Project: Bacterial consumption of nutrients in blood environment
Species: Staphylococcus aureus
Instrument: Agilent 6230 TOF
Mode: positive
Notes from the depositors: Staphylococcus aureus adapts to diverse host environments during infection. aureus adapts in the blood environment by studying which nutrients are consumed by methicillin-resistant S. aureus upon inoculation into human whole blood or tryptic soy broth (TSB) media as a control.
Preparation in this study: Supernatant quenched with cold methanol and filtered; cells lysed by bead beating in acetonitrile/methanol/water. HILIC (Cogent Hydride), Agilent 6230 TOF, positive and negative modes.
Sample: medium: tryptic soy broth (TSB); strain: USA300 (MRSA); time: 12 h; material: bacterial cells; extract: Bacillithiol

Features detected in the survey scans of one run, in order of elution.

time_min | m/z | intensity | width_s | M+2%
10.20 | 1090.424 | 6.0e3 | 71 | -
10.20 | 393.300 | 5.7e3 | 31 | -
10.22 | 265.184 | 1.3e4 | 36 | -
10.22 | 497.237 | 6.9e3 | 55 | -
10.22 | 589.422 | 6.5e3 | 18 | -
10.22 | 587.553 | 5.7e3 | 44 | -
10.23 | 384.158 | 3.9e4 | 106 | -
10.23 | 128.107 | 1.4e4 | 152 | -
10.23 | 541.248 | 1.4e4 | 69 | -
10.23 | 925.398 | 1.3e4 | 78 | -
10.23 | 429.325 | 1.2e4 | 114 | -
10.23 | 794.326 | 1.1e4 | 72 | -
10.23 | 969.423 | 7.6e3 | 77 | -
10.23 | 457.355 | 6.2e3 | 88 | -
10.23 | 224.112 | 6.0e3 | 5 | -
10.25 | 443.341 | 2.4e4 | 112 | -
10.25 | 248.179 | 1.5e4 | 49 | -
10.25 | 457.210 | 1.5e4 | 13 | -
10.25 | 430.169 | 1.4e4 | 44 | -
10.25 | 849.719 | 7.6e3 | 11 | -
10.25 | 769.307 | 7.2e3 | 43 | -
10.25 | 562.247 | 7.0e3 | 62 | -
10.25 | 458.223 | 6.5e3 | 13 | -
10.25 | 685.434 | 5.7e3 | 39 | -
10.25 | 263.184 | 5.5e3 | 12 | -
10.25 | 743.478 | 5.5e3 | 34 | -
10.27 | 406.336 | 2.5e4 | 41 | -
10.27 | 559.523 | 2.3e4 | 46 | -
10.27 | 537.399 | 2.1e4 | 38 | -
10.27 | 588.416 | 1.2e4 | 15 | -
10.27 | 398.995 | 9.9e3 | 130 | -
10.27 | 144.137 | 9.4e3 | 24 | -
10.27 | 356.106 | 8.6e3 | 10 | -
10.27 | 138.991 | 8.5e3 | 144 | -
10.27 | 212.143 | 8.4e3 | 21 | -
10.27 | 273.172 | 8.4e3 | 17 | -
10.27 | 769.623 | 7.2e3 | 10 | -
10.28 | 882.377 | 1.0e4 | 74 | -
10.28 | 341.271 | 8.7e3 | 63 | -
10.28 | 220.150 | 7.7e3 | 21 | -
10.28 | 322.191 | 7.7e3 | 50 | -
10.28 | 356.291 | 6.3e3 | 61 | -
10.28 | 1133.447 | 5.9e3 | 74 | -
10.28 | 342.124 | 5.9e3 | 48 | -
10.28 | 316.229 | 5.6e3 | 43 | -
10.30 | 747.642 | 2.9e4 | 12 | 20
10.30 | 421.241 | 1.2e4 | 57 | -
10.30 | 115.087 | 8.8e3 | 56 | -
10.30 | 342.180 | 8.5e3 | 10 | -
10.30 | 718.352 | 6.5e3 | 100 | -
10.30 | 277.207 | 5.6e3 | 8 | -
10.32 | 385.299 | 1.3e4 | 73 | -
10.32 | 824.318 | 8.5e3 | 49 | -
10.32 | 192.126 | 7.1e3 | 31 | -
10.33 | 356.197 | 3.9e4 | 12 | -
10.33 | 837.346 | 2.2e4 | 72 | -
10.33 | 429.171 | 1.3e4 | 49 | -
10.33 | 425.008 | 5.6e3 | 93 | -
10.33 | 451.217 | 5.5e3 | 11 | -
10.35 | 399.315 | 3.3e4 | 73 | -
10.35 | 225.102 | 2.4e4 | 11 | -
10.35 | 881.371 | 1.8e4 | 74 | -
10.35 | 452.231 | 1.4e4 | 10 | -
10.35 | 729.575 | 7.9e3 | 11 | -
10.35 | 441.218 | 7.4e3 | 8 | -
10.35 | 197.036 | 7.2e3 | 143 | -
10.35 | 929.712 | 6.4e3 | 8 | -
10.35 | 295.199 | 5.7e3 | 10 | -
10.37 | 545.514 | 2.9e4 | 18 | -
10.37 | 440.209 | 2.6e4 | 9 | -
10.37 | 629.298 | 1.6e4 | 75 | -
10.37 | 575.417 | 5.8e3 | 114 | -
10.38 | 645.537 | 1.7e4 | 12 | -
10.38 | 395.177 | 6.6e3 | 18 | -
10.38 | 781.655 | 5.8e3 | 8 | -
10.40 | 80.948 | 2.7e4 | 145 | -
10.40 | 762.614 | 1.4e4 | 9 | -
10.40 | 740.633 | 1.4e4 | 10 | -
10.40 | 352.170 | 1.0e4 | 10 | -
10.40 | 679.579 | 9.4e3 | 12 | -
10.40 | 697.526 | 6.6e3 | 8 | -
10.42 | 487.366 | 1.1e4 | 98 | -
10.43 | 82.945 | 9.1e3 | 144 | -
10.43 | 230.150 | 9.0e3 | 11 | -
10.45 | 180.020 | 1.9e4 | 144 | -
10.45 | 163.004 | 1.4e4 | 143 | -
10.47 | 377.012 | 1.3e4 | 109 | -
10.47 | 135.119 | 8.6e3 | 18 | -
10.50 | 379.010 | 9.2e3 | 127 | -
10.52 | 477.452 | 3.9e4 | 11 | 10
10.53 | 342.213 | 2.2e4 | 32 | -
10.57 | 162.146 | 7.9e3 | 13 | -
10.60 | 270.209 | 2.9e4 | 19 | -
10.62 | 524.386 | 5.5e3 | 65 | -
10.63 | 61.082 | 8.0e3 | 87 | -
10.65 | 253.219 | 9.3e3 | 12 | -
10.67 | 399.249 | 5.8e3 | 11 | -
10.68 | 364.197 | 5.9e3 | 16 | -
10.70 | 58.065 | 4.8e4 | 25 | -
10.70 | 241.209 | 5.7e3 | 22 | -
10.75 | 250.217 | 9.9e3 | 24 | -
10.82 | 136.127 | 6.8e3 | 60 | -
10.83 | 362.305 | 7.5e3 | 9 | -
10.85 | 182.018 | 7.3e3 | 143 | -
10.85 | 332.191 | 6.9e3 | 9 | -
10.88 | 61.051 | 1.2e4 | 94 | -
10.88 | 381.044 | 1.1e4 | 121 | -
10.88 | 369.196 | 8.7e3 | 8 | -
10.88 | 574.100 | 7.5e3 | 39 | -
10.90 | 377.166 | 2.3e4 | 6 | -
10.90 | 403.025 | 6.7e3 | 137 | -
10.90 | 228.142 | 5.6e3 | 8 | -
10.92 | 282.124 | 1.9e4 | 5 | -
10.92 | 508.254 | 1.2e4 | 7 | -
10.92 | 407.155 | 8.7e3 | 5 | -
10.92 | 582.067 | 7.6e3 | 40 | -
10.92 | 487.427 | 7.6e3 | 4 | -
10.93 | 199.133 | 9.8e3 | 13 | -
10.93 | 393.214 | 9.3e3 | 57 | -
10.93 | 560.086 | 8.9e3 | 45 | -
10.93 | 440.427 | 7.7e3 | 4 | -
10.93 | 399.204 | 7.1e3 | 8 | -
10.93 | 596.082 | 6.5e3 | 42 | -
10.93 | 604.050 | 5.6e3 | 42 | -
10.95 | 298.120 | 1.6e4 | 4 | -
10.95 | 237.099 | 5.8e3 | 6 | -
10.95 | 206.069 | 5.5e3 | 36 | -
10.95 | 427.201 | 5.4e3 | 4 | -
10.97 | 253.158 | 4.3e4 | 7 | -
10.97 | 399.401 | 3.4e4 | 5 | -
10.97 | 177.143 | 3.0e4 | 24 | -
10.97 | 448.199 | 2.1e4 | 7 | -
10.97 | 257.156 | 2.1e4 | 19 | -
10.97 | 284.169 | 1.2e4 | 4 | -
10.97 | 830.676 | 1.2e4 | 15 | -
10.97 | 423.210 | 1.1e4 | 6 | -
10.97 | 296.145 | 7.0e3 | 6 | -
10.97 | 645.535 | 6.3e3 | 31 | -
10.97 | 312.120 | 6.1e3 | 17 | -
10.97 | 266.169 | 5.9e3 | 18 | -
10.98 | 156.046 | 3.0e4 | 22 | -
10.98 | 723.590 | 2.2e4 | 7 | -
10.98 | 623.555 | 1.1e4 | 19 | -
10.98 | 745.572 | 5.8e3 | 4 | -
11.00 | 691.617 | 3.1e4 | 26 | 16
11.00 | 245.063 | 1.5e4 | 6 | -
11.00 | 224.091 | 1.2e4 | 4 | -
11.00 | 448.258 | 1.2e4 | 49 | -
11.00 | 461.183 | 1.1e4 | 5 | -
11.00 | 293.180 | 7.2e3 | 43 | -
11.00 | 378.193 | 6.8e3 | 15 | -
11.00 | 338.161 | 6.4e3 | 5 | -
11.00 | 365.193 | 5.5e3 | 5 | -
11.02 | 217.110 | 1.9e4 | 58 | -
11.02 | 210.118 | 1.5e4 | 57 | -
11.02 | 307.179 | 1.2e4 | 9 | -
11.02 | 188.143 | 9.1e3 | 8 | -
11.02 | 172.104 | 8.7e3 | 9 | -
11.02 | 579.297 | 7.0e3 | 5 | -
11.02 | 339.211 | 6.3e3 | 11 | -
11.03 | 284.081 | 2.7e4 | 7 | -
11.03 | 713.599 | 2.0e4 | 29 | -
11.03 | 385.186 | 1.7e4 | 5 | -
11.03 | 481.234 | 1.5e4 | 5 | -
11.03 | 369.251 | 1.1e4 | 46 | -
11.03 | 178.130 | 1.0e4 | 39 | -
11.03 | 191.052 | 8.0e3 | 54 | -
11.03 | 165.147 | 7.6e3 | 4 | -
11.03 | 341.271 | 6.0e3 | 57 | -
11.03 | 509.398 | 5.8e3 | 4 | -
11.05 | 90.091 | 3.2e4 | 97 | -
11.05 | 156.117 | 1.5e4 | 8 | -
11.05 | 265.183 | 1.1e4 | 50 | -
11.05 | 439.236 | 7.8e3 | 7 | -
11.05 | 228.145 | 7.5e3 | 11 | -
11.07 | 353.161 | 4.8e4 | 7 | -
11.07 | 282.125 | 3.5e4 | 6 | -
11.07 | 150.131 | 3.4e4 | 91 | -
11.07 | 216.176 | 2.7e4 | 8 | -
11.07 | 281.171 | 9.4e3 | 19 | -
11.07 | 142.097 | 7.6e3 | 25 | -
11.07 | 336.201 | 7.0e3 | 9 | -
11.07 | 399.252 | 6.4e3 | 17 | -
11.07 | 184.097 | 5.5e3 | 21 | -
11.07 | 494.245 | 5.5e3 | 5 | -
11.07 | 216.928 | 5.5e3 | 106 | -
11.08 | 395.175 | 3.8e4 | 10 | -
11.08 | 237.097 | 1.9e4 | 5 | -
11.08 | 238.158 | 1.0e4 | 10 | -
11.08 | 389.143 | 8.3e3 | 42 | -
11.08 | 419.370 | 8.3e3 | 5 | -
11.08 | 400.162 | 6.4e3 | 41 | -
11.08 | 247.107 | 6.3e3 | 7 | -
11.10 | 340.164 | 2.4e4 | 6 | -
11.10 | 371.125 | 1.5e4 | 54 | -
11.10 | 355.288 | 1.4e4 | 93 | -
11.10 | 496.252 | 1.3e4 | 5 | -
11.10 | 199.128 | 1.3e4 | 33 | -
11.10 | 429.172 | 7.9e3 | 15 | -
11.10 | 388.257 | 5.7e3 | 15 | -
